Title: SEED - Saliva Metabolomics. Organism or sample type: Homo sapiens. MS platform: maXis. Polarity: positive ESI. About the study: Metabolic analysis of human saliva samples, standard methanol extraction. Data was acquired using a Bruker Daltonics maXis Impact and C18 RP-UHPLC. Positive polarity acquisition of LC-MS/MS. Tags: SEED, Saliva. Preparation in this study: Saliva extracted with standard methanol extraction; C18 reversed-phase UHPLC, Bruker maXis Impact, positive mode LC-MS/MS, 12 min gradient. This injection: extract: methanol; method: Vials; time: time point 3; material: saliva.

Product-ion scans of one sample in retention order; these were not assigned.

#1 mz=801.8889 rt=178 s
70.062 | 3958
115.082 | 2368
126.050 | 2123
127.082 | 3193
129.098 | 1810
155.075 | 5708
157.092 | 2986
185.086 | 2018
195.106 | 2260
198.116 | 2128
226.110 | 10000
252.125 | 1915
283.130 | 3386
283.166 | 1553
297.144 | 2035
337.138 | 1976
349.173 | 1514
354.164 | 3098
380.180 | 1528
380.213 | 2448
451.249 | 1735
590.042 | 1555
655.989 | 2194
656.327 | 2393
754.035 | 1494
786.052 | 3550
786.387 | 4272
786.720 | 2498

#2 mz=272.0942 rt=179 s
88.073 | 450
103.051 | 1696
110.062 | 380
130.059 | 870
131.068 | 3982
132.054 | 345
132.074 | 975
138.989 | 739
139.025 | 10000
141.023 | 2500
146.054 | 481
147.062 | 2666
166.036 | 3081
167.019 | 2942
167.042 | 844
168.033 | 1355
171.097 | 406
182.030 | 4846
183.034 | 433
184.028 | 2046
186.037 | 363
206.064 | 1276
208.060 | 634
236.077 | 734
254.084 | 9019
255.091 | 1276
256.080 | 2710

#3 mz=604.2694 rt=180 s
70.065 | 396
86.096 | 544
88.039 | 386
119.050 | 469
133.061 | 3306
136.076 | 10000
137.079 | 750
171.041 | 353
185.054 | 718
188.067 | 385
202.083 | 475
213.051 | 898
230.077 | 695
231.061 | 1985
233.092 | 571
248.087 | 2496
249.089 | 383
249.160 | 589
251.101 | 633
279.097 | 1821
303.145 | 1925
320.167 | 646
328.661 | 703
411.152 | 513
493.247 | 614
504.221 | 430
521.245 | 1694
522.251 | 576

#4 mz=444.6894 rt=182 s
86.096 | 460
87.055 | 697
88.040 | 319
91.054 | 484
115.050 | 854
119.049 | 617
133.061 | 1409
136.076 | 10000
137.079 | 1149
157.061 | 1526
167.045 | 465
171.041 | 377
174.087 | 1292
185.055 | 2136
188.067 | 297
202.082 | 7661
203.086 | 760
213.050 | 631
231.060 | 999
233.094 | 729
248.089 | 457
249.159 | 1077
250.119 | 522
251.103 | 439
320.126 | 1434
337.147 | 294
365.144 | 1493
366.149 | 657

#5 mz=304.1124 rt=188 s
110.070 | 191
121.009 | 100
131.048 | 100
155.979 | 171
162.037 | 906
163.039 | 130
164.025 | 104
165.033 | 104
167.048 | 363
195.998 | 153
197.006 | 656
198.004 | 166
199.003 | 170
199.039 | 388
201.037 | 132
215.017 | 10000
216.019 | 888
217.014 | 3049
218.017 | 133
230.039 | 2455
231.030 | 193
232.036 | 843
248.051 | 246

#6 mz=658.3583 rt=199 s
70.065 | 1450
126.055 | 820
141.105 | 944
217.139 | 787
245.112 | 3984
279.134 | 10000
280.138 | 1385
324.198 | 723
324.702 | 986
330.185 | 976
338.198 | 5181
338.703 | 1493
363.198 | 1003
368.204 | 1235
372.730 | 1057
378.713 | 944
386.725 | 4355
387.229 | 1251
422.257 | 792
428.258 | 717
435.249 | 3013
435.758 | 1914
453.286 | 992
481.292 | 814
489.232 | 1326
519.298 | 1003
519.791 | 733
544.281 | 1299

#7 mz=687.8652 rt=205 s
70.065 | 438
129.103 | 168
155.081 | 334
195.111 | 180
229.154 | 1052
252.136 | 257
268.140 | 524
286.178 | 265
304.174 | 287
325.160 | 209
358.182 | 305
358.685 | 159
367.192 | 169
383.229 | 507
425.717 | 288
434.235 | 322
434.730 | 243
480.280 | 1685
481.282 | 409
496.756 | 591
497.252 | 351
561.292 | 156
618.312 | 502
619.310 | 180
631.325 | 759
631.822 | 431
632.324 | 208
687.864 | 10000

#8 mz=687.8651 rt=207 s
70.064 | 1248
86.097 | 611
126.056 | 784
127.085 | 601
129.102 | 973
136.075 | 1187
155.079 | 616
183.149 | 571
185.092 | 525
195.114 | 530
213.088 | 540
229.153 | 1248
230.163 | 662
244.127 | 601
268.145 | 897
283.137 | 586
309.670 | 759
352.705 | 576
398.146 | 601
448.736 | 601
480.273 | 708
496.746 | 550
543.287 | 560
618.311 | 673
631.326 | 622
631.823 | 591
678.852 | 545
687.867 | 10000

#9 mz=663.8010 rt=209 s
70.065 | 959
127.086 | 490
136.075 | 1074
155.084 | 829
169.132 | 530
193.097 | 1982
221.095 | 751
227.102 | 369
233.127 | 430
245.112 | 10000
246.116 | 1849
254.150 | 487
261.120 | 769
278.112 | 796
278.151 | 472
290.147 | 378
311.140 | 581
318.146 | 814
335.172 | 530
339.135 | 436
389.178 | 590
396.161 | 448
446.204 | 412
447.200 | 406
498.195 | 490
538.226 | 387
595.243 | 339
642.327 | 342

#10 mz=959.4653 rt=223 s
72.081 | 165
86.097 | 277
136.076 | 173
143.118 | 249
171.112 | 332
183.150 | 2595
184.150 | 216
189.124 | 623
211.143 | 1794
212.145 | 254
226.119 | 180
286.176 | 10000
287.179 | 1389
288.181 | 172
385.242 | 470
403.160 | 199
830.383 | 194
858.397 | 607
858.651 | 206
858.899 | 528
859.416 | 257
906.383 | 238
906.889 | 163
914.367 | 220
955.374 | 193
955.874 | 212

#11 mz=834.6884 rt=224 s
70.064 | 367
86.096 | 319
136.076 | 361
155.080 | 332
183.149 | 335
187.108 | 1555
188.112 | 257
215.103 | 393
229.154 | 10000
230.158 | 1234
231.161 | 255
245.076 | 592
272.170 | 864
340.149 | 356
360.104 | 260
442.156 | 428
455.178 | 722
540.131 | 252
541.222 | 548
542.222 | 212
584.218 | 455
615.997 | 273
639.217 | 248
656.253 | 259
699.239 | 679
700.246 | 231
798.317 | 289
834.687 | 972

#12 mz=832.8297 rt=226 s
70.066 | 644
86.098 | 649
127.084 | 739
129.100 | 1464
135.001 | 709
136.075 | 1273
187.106 | 1886
195.114 | 644
213.113 | 981
215.104 | 483
226.120 | 845
227.117 | 483
229.153 | 10000
230.158 | 1248
240.137 | 614
244.132 | 518
272.171 | 916
355.158 | 815
360.103 | 513
455.178 | 770
583.303 | 614
603.318 | 503
635.004 | 588
644.008 | 1580
673.032 | 669
699.244 | 664
759.410 | 538
797.374 | 483

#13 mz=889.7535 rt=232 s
70.064 | 373
101.071 | 391
136.075 | 1100
147.076 | 1812
183.149 | 413
211.144 | 526
226.119 | 1703
227.104 | 858
233.129 | 1025
244.129 | 10000
245.132 | 1079
261.123 | 857
278.116 | 350
278.150 | 812
354.177 | 492
355.161 | 1830
356.165 | 348
374.207 | 533
389.182 | 2817
390.186 | 687
486.234 | 477
614.292 | 1067
615.293 | 430
632.302 | 706
728.359 | 475
857.412 | 1187
858.413 | 474
886.368 | 430

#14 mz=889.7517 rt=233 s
70.066 | 753
84.044 | 477
101.072 | 499
136.076 | 1240
147.076 | 1703
183.149 | 474
198.124 | 568
199.109 | 563
211.144 | 669
226.119 | 2319
227.102 | 1072
233.127 | 789
244.129 | 10000
245.134 | 1653
261.124 | 1224
278.107 | 466
278.150 | 1014
355.163 | 2661
389.181 | 2747
390.186 | 844
551.280 | 418
565.299 | 512
614.291 | 1272
615.276 | 578
632.295 | 446
728.357 | 545
857.408 | 1103
886.369 | 466

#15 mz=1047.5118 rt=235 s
130.049 | 354
147.076 | 1351
211.144 | 331
226.119 | 1194
227.103 | 520
233.128 | 756
244.129 | 10000
245.131 | 1168
261.124 | 509
278.149 | 517
354.178 | 370
355.163 | 1270
372.187 | 416
389.181 | 2065
390.185 | 499
486.234 | 376
503.260 | 335
565.296 | 358
614.288 | 929
615.288 | 443
632.301 | 734
680.323 | 519
680.826 | 343
728.358 | 480
778.383 | 426
778.888 | 383
857.411 | 469
858.413 | 340

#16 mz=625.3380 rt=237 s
120.081 | 114
331.953 | 177
338.203 | 105
351.959 | 117
393.971 | 354
413.978 | 193
415.975 | 209
455.989 | 281
475.992 | 262
477.987 | 482
540.006 | 1163
541.007 | 182
558.014 | 388
622.026 | 10000
623.030 | 2271

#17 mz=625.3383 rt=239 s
331.954 | 164
351.962 | 114
393.971 | 321
413.976 | 195
415.964 | 118
455.985 | 312
475.992 | 319
477.990 | 437
540.004 | 1244
541.006 | 173
558.013 | 387
622.027 | 10000
623.029 | 2371

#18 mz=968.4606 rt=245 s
128.984 | 1759
136.075 | 9126
166.087 | 2148
167.088 | 2441
169.132 | 1357
181.096 | 3594
226.119 | 5054
233.129 | 3066
237.123 | 1409
264.131 | 1294
265.118 | 2167
267.134 | 4971
292.129 | 10000
293.130 | 2034
296.069 | 3672
355.163 | 4717
389.180 | 5322
486.231 | 1345
488.250 | 3257
517.240 | 1753
599.325 | 1415
614.287 | 3142
645.298 | 2281
728.354 | 2046
777.349 | 1492
842.399 | 2141
843.411 | 1428
874.778 | 1345

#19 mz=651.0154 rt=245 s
110.071 | 658
120.081 | 1217
128.985 | 7744
133.087 | 475
136.078 | 475
141.106 | 381
167.086 | 10000
168.089 | 3196
203.102 | 396
217.134 | 539
219.149 | 777
227.105 | 431
247.143 | 470
256.966 | 445
266.918 | 1727
268.922 | 579
272.927 | 515
296.072 | 7231
297.073 | 1217
298.065 | 683
312.042 | 440
377.187 | 554
381.208 | 554

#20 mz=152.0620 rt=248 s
102.046 | 601
126.044 | 456
150.045 | 668
152.062 | 10000

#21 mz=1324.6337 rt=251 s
136.076 | 3296
226.118 | 5200
265.119 | 3167
267.135 | 5464
292.129 | 2168
355.160 | 10000
389.182 | 5986
420.187 | 2346
430.198 | 2482
517.241 | 2196
558.253 | 2546
565.297 | 3379
614.293 | 3140
645.298 | 2157
680.326 | 3586
680.824 | 2742
728.359 | 5464
729.357 | 3228
778.384 | 7515
778.886 | 5415
779.387 | 2957
955.461 | 3542
955.962 | 3225
1074.486 | 5962
1075.489 | 3740
1142.060 | 4644
1142.563 | 4133
1143.063 | 2854

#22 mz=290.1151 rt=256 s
91.055 | 366
93.046 | 272
103.055 | 339
110.071 | 2983
115.057 | 646
120.080 | 679
125.014 | 483
129.070 | 257
130.063 | 342
131.073 | 963
132.080 | 257
135.047 | 433
150.022 | 875
151.013 | 421
159.002 | 278
161.004 | 266
162.050 | 784
167.049 | 1647
167.085 | 392
169.050 | 553
173.017 | 544
181.996 | 492
199.021 | 752
201.020 | 257
214.045 | 10000
215.050 | 1039
216.042 | 4578
217.045 | 629

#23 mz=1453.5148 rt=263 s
226.118 | 523
264.170 | 401
341.182 | 517
420.223 | 521
438.233 | 2517
439.236 | 711
517.276 | 434
535.285 | 4231
536.289 | 1578
614.327 | 1459
615.329 | 616
632.337 | 2891
633.340 | 1218
729.389 | 10000
730.392 | 4995
731.395 | 1564
732.391 | 391
876.457 | 1172
877.459 | 678
1166.998 | 398
1226.635 | 375
1258.992 | 596
1259.329 | 802
1259.662 | 772
1259.997 | 581
1444.762 | 417
1445.096 | 430
1445.430 | 366

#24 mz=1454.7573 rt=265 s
226.119 | 394
264.170 | 388
341.182 | 510
420.222 | 526
438.233 | 2257
439.237 | 601
517.276 | 430
535.285 | 3765
536.289 | 1088
614.327 | 1482
615.328 | 544
632.338 | 2722
633.341 | 1021
729.389 | 10000
730.393 | 4204
731.395 | 1148
876.457 | 1129
877.461 | 589
1166.998 | 420
1167.198 | 392
1258.995 | 753
1259.328 | 893
1259.665 | 665
1259.997 | 445
1448.761 | 442
1449.007 | 479
1449.259 | 428
1454.757 | 4707

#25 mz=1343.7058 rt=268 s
195.113 | 901
310.176 | 1220
323.173 | 824
341.180 | 743
420.223 | 1010
438.236 | 3630
439.237 | 711
474.244 | 688
535.285 | 3982
536.288 | 1182
614.325 | 1826
632.339 | 2742
633.342 | 1092
729.388 | 10000
730.392 | 4165
731.397 | 851
876.454 | 986
965.996 | 697
1006.547 | 986
1007.543 | 665
1015.533 | 1852
1016.031 | 2571
1016.532 | 1195
1017.037 | 656
1306.183 | 975
1306.682 | 1235
1307.196 | 1331
1307.690 | 670

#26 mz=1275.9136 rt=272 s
126.054 | 2301
195.112 | 2773
233.129 | 1777
261.123 | 1708
438.234 | 3831
535.286 | 5312
614.328 | 2314
632.338 | 3616
696.369 | 8047
697.372 | 4207
729.390 | 10000
730.393 | 4033
860.444 | 2040
860.943 | 1855
1018.531 | 2920
1019.536 | 2002
1024.524 | 3132
1025.526 | 2006
1056.884 | 2179
1057.216 | 2742
1057.553 | 2083
1121.251 | 3860
1121.585 | 7598
1121.920 | 9043
1122.253 | 7397
1122.588 | 4175
1122.921 | 2317
1275.905 | 2170

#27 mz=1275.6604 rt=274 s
126.055 | 2227
195.113 | 3157
233.129 | 2273
302.150 | 2028
438.235 | 4565
535.287 | 5244
614.330 | 2524
632.337 | 3564
696.370 | 10000
697.372 | 4641
729.390 | 10000
730.394 | 4441
860.443 | 1923
860.947 | 2245
1018.532 | 2966
1019.534 | 1843
1024.526 | 3545
1025.527 | 2142
1056.886 | 2942
1057.218 | 2683
1057.550 | 2529
1121.251 | 3772
1121.586 | 8438
1121.920 | 9956
1122.254 | 8135
1122.589 | 4583
1122.925 | 2274
1275.654 | 2605

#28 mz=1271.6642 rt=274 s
195.112 | 1515
302.151 | 1104
438.235 | 4219
535.286 | 4907
536.290 | 1635
614.327 | 2252
632.337 | 3435
633.341 | 1212
696.369 | 5713
697.373 | 2336
729.390 | 10000
730.394 | 4236
731.396 | 1165
810.911 | 1305
860.445 | 1705
860.944 | 1506
876.459 | 1149
1018.534 | 2095
1019.532 | 1173
1024.524 | 2277
1025.524 | 1192
1056.886 | 1394
1057.220 | 1340
1121.251 | 2620
1121.586 | 4387
1121.920 | 4514
1122.254 | 2610
1122.589 | 1720

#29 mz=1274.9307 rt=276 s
126.055 | 2366
167.118 | 2062
195.113 | 2350
233.128 | 1553
323.170 | 1510
438.233 | 4795
535.286 | 5396
536.289 | 1733
575.296 | 1511
614.329 | 2046
632.339 | 3157
696.370 | 7739
697.373 | 3740
729.390 | 10000
730.394 | 4248
860.945 | 1472
1018.530 | 2522
1024.523 | 2573
1025.525 | 1801
1056.885 | 2496
1057.214 | 2417
1057.553 | 1611
1121.253 | 3840
1121.585 | 7227
1121.921 | 6982
1122.254 | 5308
1122.590 | 3345
1122.917 | 1636

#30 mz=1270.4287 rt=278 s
70.064 | 1195
126.055 | 1172
167.118 | 1404
195.113 | 2158
302.151 | 1514
323.171 | 1594
331.174 | 1172
341.182 | 1974
420.227 | 1392
438.235 | 6401
535.286 | 5708
536.284 | 2529
614.329 | 2993
632.338 | 3711
633.338 | 1573
696.373 | 5303
697.373 | 2454
702.364 | 1404
729.389 | 10000
730.394 | 5483
876.453 | 1210
1018.541 | 2034
1024.529 | 2117
1121.253 | 1294
1121.585 | 2815
1121.914 | 2042
1122.251 | 2512
1122.587 | 1412

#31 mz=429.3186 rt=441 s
202.104 | 595
311.294 | 5996
312.304 | 817
429.318 | 10000

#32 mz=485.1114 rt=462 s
124.937 | 569
135.001 | 546
263.046 | 1335
319.109 | 3669
320.118 | 651
375.173 | 3765
376.176 | 1104
431.229 | 872
465.233 | 1087
485.113 | 10000

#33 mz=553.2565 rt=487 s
419.181 | 798
478.325 | 349
550.628 | 3154
551.632 | 1437
553.255 | 10000

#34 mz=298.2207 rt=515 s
200.114 | 540
298.221 | 10000

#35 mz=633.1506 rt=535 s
149.045 | 397
223.065 | 997
224.064 | 415
225.058 | 942
267.000 | 303
267.999 | 274
282.051 | 249
283.044 | 334
285.008 | 583
286.011 | 662
287.008 | 490
299.062 | 630
300.066 | 721
301.061 | 687
343.014 | 398
355.070 | 1074
356.071 | 1063
357.067 | 1963
358.066 | 646
359.029 | 273
359.067 | 246
360.030 | 294
361.026 | 454
372.099 | 237
373.098 | 567
431.087 | 324
494.454 | 377
633.149 | 10000

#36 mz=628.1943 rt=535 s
73.046 | 572
149.046 | 427
207.035 | 635
223.065 | 4792
224.066 | 699
225.044 | 1967
267.000 | 1515
268.000 | 538
281.051 | 2264
282.053 | 466
285.010 | 3042
286.010 | 1002
287.007 | 800
297.083 | 569
299.061 | 3979
300.063 | 877
341.021 | 1203
355.071 | 10000
356.071 | 3125
357.069 | 1957
358.069 | 493
359.028 | 1691
360.033 | 511
361.026 | 434
371.101 | 1744
372.101 | 412
429.090 | 712
430.090 | 574

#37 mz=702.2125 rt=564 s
73.047 | 692
149.046 | 786
167.055 | 718
184.074 | 3645
223.064 | 4797
224.064 | 1194
225.044 | 1594
267.001 | 1302
281.050 | 2024
282.049 | 594
285.010 | 2607
286.012 | 684
297.083 | 969
299.062 | 4302
300.063 | 1105
341.018 | 2529
342.020 | 715
355.071 | 10000
356.071 | 3662
357.068 | 1685
359.029 | 3262
360.028 | 956
361.025 | 776
371.102 | 2362
372.100 | 667
429.088 | 2335
430.089 | 1050
445.122 | 596

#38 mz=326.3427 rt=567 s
88.074 | 1017
102.094 | 608
215.885 | 655
233.898 | 327
326.340 | 10000

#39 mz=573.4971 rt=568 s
571.420 | 205
571.492 | 230
573.495 | 10000

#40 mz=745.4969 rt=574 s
95.085 | 206
97.101 | 212
125.000 | 309
184.074 | 10000
185.077 | 678
195.003 | 5503
239.240 | 287
265.256 | 433
306.283 | 424
308.295 | 1833
309.300 | 261
310.313 | 1449
311.310 | 339
337.277 | 245
339.288 | 853
340.291 | 211
551.504 | 897
552.507 | 474
573.491 | 300
577.521 | 884
578.525 | 268
603.533 | 2170
604.537 | 823
605.549 | 3284
606.554 | 1193
607.554 | 232
742.572 | 250
745.495 | 1124

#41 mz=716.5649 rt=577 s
184.074 | 7759
185.079 | 516
252.269 | 1749
253.276 | 359
264.269 | 10000
265.272 | 1775
266.280 | 474
272.257 | 293
273.265 | 371
282.280 | 3018
283.285 | 477
308.295 | 320
337.275 | 785
339.290 | 872
340.294 | 292
506.493 | 621
507.495 | 466
518.494 | 2433
519.495 | 991
520.509 | 911
521.514 | 397
536.503 | 1298
537.506 | 574
575.504 | 1638
576.505 | 959
577.520 | 864
698.560 | 671
699.559 | 302

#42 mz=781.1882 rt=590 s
146.982 | 743
184.074 | 10000
223.064 | 825
225.058 | 394
281.052 | 466
285.009 | 662
299.062 | 847
300.062 | 458
301.058 | 388
339.290 | 303
341.018 | 401
343.015 | 387
355.070 | 1887
356.071 | 1205
357.068 | 1664
358.068 | 411
359.029 | 456
360.028 | 417
361.029 | 541
371.102 | 408
372.106 | 305
373.101 | 517
430.089 | 290
431.088 | 329
577.520 | 358
599.500 | 440
723.493 | 606
781.186 | 9619

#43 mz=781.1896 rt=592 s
86.096 | 278
125.001 | 121
146.982 | 992
184.074 | 10000
185.077 | 173
225.046 | 104
281.051 | 135
299.066 | 127
337.272 | 130
339.289 | 321
355.069 | 213
356.072 | 255
357.068 | 307
359.029 | 138
371.101 | 120
431.084 | 100
577.517 | 189
599.500 | 436
600.500 | 259
723.498 | 594
724.498 | 184
778.565 | 101
781.188 | 1526

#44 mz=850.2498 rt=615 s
149.046 | 426
223.065 | 2035
225.044 | 594
266.999 | 586
281.052 | 1451
282.053 | 516
285.010 | 1531
297.082 | 718
299.063 | 2832
300.063 | 738
301.062 | 493
341.018 | 1467
355.070 | 10000
356.071 | 3633
357.069 | 1973
358.070 | 467
359.029 | 2620
360.030 | 854
361.027 | 472
371.102 | 3428
372.103 | 1351
373.097 | 935
415.037 | 542
429.089 | 2605
430.091 | 958
431.088 | 543
445.120 | 967
446.120 | 595

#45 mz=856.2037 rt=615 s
223.064 | 641
224.064 | 297
281.053 | 474
285.010 | 619
287.010 | 424
299.063 | 917
300.061 | 498
301.060 | 649
342.018 | 321
343.013 | 418
355.070 | 2202
356.071 | 1667
357.070 | 2497
358.071 | 957
359.027 | 471
359.065 | 383
360.030 | 633
361.028 | 579
362.027 | 328
371.101 | 905
372.103 | 563
373.102 | 645
374.101 | 364
429.088 | 362
430.090 | 431
431.088 | 637
432.088 | 334
856.207 | 10000

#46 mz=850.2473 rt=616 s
167.057 | 471
223.065 | 1643
224.064 | 501
225.042 | 840
281.053 | 1528
285.010 | 2018
286.008 | 499
297.080 | 563
298.085 | 583
299.062 | 2634
300.064 | 954
301.058 | 636
341.018 | 1267
342.019 | 483
343.019 | 538
355.070 | 10000
356.070 | 2842
357.072 | 2109
358.068 | 872
359.029 | 3152
360.029 | 842
361.026 | 595
371.099 | 3555
372.100 | 1288
373.090 | 1027
429.089 | 2717
430.086 | 924
445.121 | 920

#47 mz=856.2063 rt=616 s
184.073 | 984
223.063 | 688
224.067 | 796
269.000 | 552
281.048 | 933
285.007 | 899
287.007 | 836
299.065 | 950
300.060 | 1007
301.061 | 683
342.016 | 557
343.018 | 569
344.771 | 529
355.072 | 3652
356.072 | 2206
357.071 | 2883
358.062 | 1507
359.029 | 1388
361.026 | 1143
371.102 | 938
372.099 | 603
373.097 | 1746
429.091 | 597
431.085 | 967
432.087 | 688
549.483 | 717
793.501 | 637
856.205 | 10000

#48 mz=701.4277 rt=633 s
195.104 | 467
206.895 | 456
223.067 | 657
228.150 | 1188
285.010 | 875
293.222 | 445
299.062 | 578
308.290 | 557
319.227 | 817
355.070 | 1246
497.282 | 530
535.427 | 997
549.414 | 429
605.553 | 854
611.463 | 445
645.367 | 10000
646.368 | 5122
647.374 | 1151
698.589 | 456
699.514 | 4919
699.600 | 689
699.660 | 504

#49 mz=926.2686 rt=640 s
149.045 | 407
223.063 | 1909
224.065 | 433
225.043 | 600
266.999 | 638
281.052 | 1289
285.010 | 1492
297.084 | 912
299.062 | 2524
300.061 | 485
301.060 | 485
341.018 | 1488
342.021 | 576
355.070 | 10000
356.070 | 3359
357.068 | 1909
359.029 | 2866
360.031 | 831
361.027 | 731
371.102 | 4446
372.101 | 1669
373.102 | 756
415.038 | 488
429.090 | 3171
430.091 | 1635
431.086 | 720
445.122 | 1279
446.121 | 611

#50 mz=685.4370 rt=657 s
562.518 | 89
685.435 | 10000

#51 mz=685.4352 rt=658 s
685.435 | 10000
